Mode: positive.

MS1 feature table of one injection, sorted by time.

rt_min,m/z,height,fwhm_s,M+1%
3.68,202.011,3.4e3,8,-
3.68,229.139,3.1e3,6,-
3.68,257.975,4.5e3,6,-
3.68,218.971,4.1e3,3,-
3.69,717.821,2.9e3,2,64
3.69,255.942,1.3e4,12,-
3.69,667.350,5.0e3,2,73
3.69,678.338,4.1e3,1,61
3.69,443.235,3.3e3,2,72
3.70,218.974,4.5e3,4,-
3.70,115.960,3.8e3,58,-
3.71,126.994,5.2e3,7,-
3.71,290.944,4.8e3,75,-
3.72,256.954,3.6e3,12,-
3.72,126.990,5.1e3,22,-
3.73,239.966,8.6e3,95,22
3.74,255.010,3.6e3,7,-
3.74,282.195,3.3e3,2,-
3.74,229.142,3.0e3,3,-
3.76,326.084,1.7e4,2,18
3.76,264.118,3.1e3,3,-
3.77,773.164,4.7e3,2,61
3.77,772.914,3.0e3,3,119
3.77,236.999,5.6e3,21,-
3.77,913.885,3.6e3,3,-
3.77,761.755,3.4e3,3,129
3.78,342.263,1.3e4,2,21
3.78,914.094,4.8e3,2,-
3.78,762.081,4.4e3,2,-
3.78,914.297,4.2e3,2,-
3.78,761.587,3.0e3,12,151
3.79,385.146,1.2e4,2,-
3.79,279.089,8.0e3,2,-
3.79,218.148,5.9e3,3,-
3.79,401.110,2.9e3,2,-
3.80,256.954,3.7e3,3,-
3.80,344.871,2.9e3,8,-
3.80,273.955,4.3e3,4,-
3.80,56.966,3.5e3,196,-
3.80,229.139,3.1e3,11,-
